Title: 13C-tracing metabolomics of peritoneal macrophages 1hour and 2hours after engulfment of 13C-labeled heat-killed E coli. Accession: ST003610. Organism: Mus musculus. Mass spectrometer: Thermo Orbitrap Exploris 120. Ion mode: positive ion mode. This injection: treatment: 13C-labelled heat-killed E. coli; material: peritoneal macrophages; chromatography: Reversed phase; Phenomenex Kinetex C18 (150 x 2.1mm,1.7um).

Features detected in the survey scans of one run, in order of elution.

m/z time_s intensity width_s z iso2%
135.067 223 4.8e4 16 - -
122.097 223 1.4e6 5 1 -
176.143 223 8.8e5 5 1 -
813.685 223 6.3e5 3 1 19
249.915 223 4.2e5 1 - -
277.910 223 3.5e5 1 - -
136.112 223 3.5e5 7 - -
121.966 223 3.0e5 2 - -
835.667 223 2.8e5 2 1 -
481.873 223 2.7e5 1 - -
164.143 223 2.6e5 12 - -
242.925 223 2.4e5 2 - -
148.112 223 2.4e5 4 - -
174.128 223 2.1e5 4 - -
223.180 223 2.0e5 1 - -
549.860 223 2.0e5 1 - -
202.159 223 1.6e5 1 - -
178.159 223 1.3e5 7 - -
346.009 223 1.2e5 2 - -
367.992 223 1.2e5 2 - -
389.973 223 1.2e5 2 - -
839.636 223 1.1e5 3 - -
100.112 223 1.0e5 91 - -
810.599 223 1.0e5 2 - -
190.159 223 9.9e4 2 - -
833.651 223 9.8e4 2 - -
171.993 223 9.5e4 2 - -
604.790 223 8.4e4 2 - -
105.954 223 7.5e4 1 - -
824.538 223 7.0e4 4 - -
410.275 223 6.4e4 2 - -
790.561 223 6.3e4 2 - -
257.168 223 6.3e4 2 - -
787.669 223 5.9e4 2 - -
436.859 223 5.9e4 1 - -
214.141 223 4.9e4 11 - -
164.107 223 4.6e4 8 - -
118.086 223 8.7e5 1 - -
140.068 223 8.2e5 1 - -
270.197 223 5.7e5 1 - -
413.885 223 4.8e5 1 - -
345.898 223 4.3e5 1 - -
317.903 223 3.8e5 1 - -
222.954 223 3.4e5 1 - -
90.506 223 2.9e5 1 - -
335.869 223 2.3e5 1 - -
162.128 223 2.1e5 1 - -
207.186 223 1.9e5 1 - -
811.670 223 1.8e5 4 1 -
746.572 223 1.3e5 3 1 -
341.397 223 1.2e5 5 - -
743.576 223 7.3e4 2 - -
244.181 224 1.2e6 1 1 -
304.894 224 9.8e5 1 - -
216.150 224 8.7e5 1 - -
221.201 224 6.4e5 1 - -
242.165 224 6.4e5 1 - -
224.989 224 5.1e5 6 - -
306.894 224 3.4e5 2 - -
247.217 224 2.6e5 1 - -
238.907 224 2.5e5 1 - -
233.201 224 1.6e5 1 - -
296.212 224 1.6e5 1 - -
140.996 224 1.2e6 1 - -
156.990 224 7.3e5 1 - -
314.850 224 4.0e5 1 - -
209.946 224 3.8e5 2 - -
300.278 224 2.2e5 1 - -
315.929 224 1.7e5 2 - -
168.920 224 1.5e5 1 - -
192.149 224 1.1e5 1 - -
73.532 224 9.0e5 2 - -
357.877 224 5.1e5 1 - -
355.876 224 4.3e5 2 - -
354.932 224 4.2e5 4 - -
341.924 224 3.0e5 3 - -
151.035 224 1.0e6 2 - -
95.044 224 7.2e5 2 - -
140.962 224 6.2e5 1 - -
133.033 224 6.1e5 2 - -
366.798 224 4.5e5 3 - -
123.040 224 4.5e5 2 - -
120.526 224 4.2e5 4 - -
291.890 224 4.1e5 2 - -
464.723 224 4.1e5 4 - -
296.966 224 4.0e5 2 - -
332.917 224 3.9e5 2 - -
433.800 224 3.8e5 3 - -
255.939 224 3.8e5 3 - -
133.031 224 3.8e5 2 - -
408.272 224 3.2e5 3 - -
446.779 224 3.1e5 2 - -
425.774 224 3.0e5 2 2 -
169.046 224 2.8e5 2 - -
302.921 224 2.4e5 1 - -
407.346 224 2.3e5 2 - -
190.489 224 2.1e5 1 - -
435.820 224 1.8e5 2 - -
332.911 225 1.2e6 2 - -
142.991 225 1.2e6 2 - -
167.986 225 1.1e6 4 - -
420.764 225 8.8e5 2 - -
143.981 225 8.6e5 3 - -
286.892 225 8.3e5 2 - -
185.997 225 8.1e5 3 - -
145.954 225 7.9e5 3 - -
94.546 225 7.8e5 3 - -
407.756 225 7.8e5 3 2 -
185.983 225 7.4e5 2 - -
101.012 225 6.7e5 1 - -
246.862 225 6.7e5 4 - -
112.517 225 6.2e5 4 - -
113.519 225 5.4e5 2 - -
114.558 225 4.8e5 2 - -
189.489 225 4.5e5 3 - -
334.912 225 4.4e5 2 - -
161.995 225 4.4e5 5 - -
433.819 225 4.2e5 2 - -
190.978 225 3.8e5 2 - -
309.895 225 3.7e5 2 - -
92.007 225 3.3e5 2 - -
101.010 225 2.9e5 2 - -
293.885 225 2.8e5 1 - -
119.957 225 2.8e5 2 - -
422.733 225 2.6e5 2 - -
137.000 225 2.5e5 4 - -
409.820 225 2.3e5 3 - -
142.984 225 2.3e5 4 - -
96.961 225 2.3e5 3 - -
153.033 225 2.2e5 2 - -
409.826 225 2.2e5 1 - -
248.863 225 2.1e5 1 - -
102.536 225 1.1e6 3 - -
307.900 225 1.1e6 2 - -
291.885 225 1.0e6 2 - -
100.014 225 9.9e5 2 - -
161.970 225 8.7e5 3 - -
113.071 225 8.4e5 1 - -
101.509 225 8.1e5 4 - -
435.306 225 7.3e5 2 2 -
407.825 225 7.3e5 2 - -
91.009 225 7.1e5 3 - -
153.993 225 5.8e5 2 - -
327.918 225 5.7e5 2 - -
211.011 225 5.6e5 3 - -
78.999 225 5.4e5 3 - -
484.268 225 4.6e5 2 2 -
400.766 225 4.2e5 5 2 -
163.491 225 4.2e5 2 - -
94.547 225 3.8e5 5 - -
221.994 225 3.3e5 6 - -
98.016 225 3.2e5 1 - -
331.914 225 3.0e5 1 - -
182.022 225 2.9e5 2 - -
104.030 225 2.9e5 3 - -
100.932 225 2.8e5 4 - -
202.016 225 2.8e5 8 - -
132.032 225 2.7e5 5 - -
405.824 225 2.6e5 4 - -
70.991 225 2.5e5 2 - -
318.908 225 2.4e5 4 - -
102.553 225 2.0e5 2 - -
144.989 225 2.0e5 2 - -
361.819 225 1.9e5 1 - -
169.984 225 1.8e5 5 - -
400.748 225 1.6e5 2 - -
213.010 225 1.6e5 1 - -
133.530 225 1.1e6 3 - -
117.960 225 1.0e6 4 - -
200.000 225 9.8e5 5 - -
119.528 225 9.8e5 2 - -
181.014 225 8.8e5 2 - -
97.969 225 8.1e5 3 - -
92.504 225 8.0e5 2 - -
120.026 225 7.9e5 3 - -
133.033 225 7.7e5 2 - -
433.298 225 7.0e5 3 - -
312.943 225 6.8e5 2 - -
415.261 225 6.0e5 3 2 -
143.997 225 5.1e5 3 - -
187.981 225 5.0e5 2 - -
154.486 225 4.7e5 3 - -
288.889 225 4.6e5 2 - -
290.913 225 4.0e5 2 - -
398.340 225 3.9e5 3 - -
494.812 225 3.9e5 2 - -
121.023 225 3.8e5 3 - -
69.994 225 3.8e5 2 - -
83.536 225 3.5e5 2 - -
125.972 225 3.4e5 2 - -
158.972 225 3.3e5 2 - -
318.792 225 3.1e5 5 - -
455.827 225 3.1e5 2 - -
507.750 225 3.1e5 3 - -
441.811 225 3.1e5 2 - -
83.038 225 3.0e5 3 - -
261.465 225 3.0e5 2 - -
131.032 225 2.5e5 3 - -
224.992 225 2.5e5 7 - -
174.957 225 2.4e5 3 - -
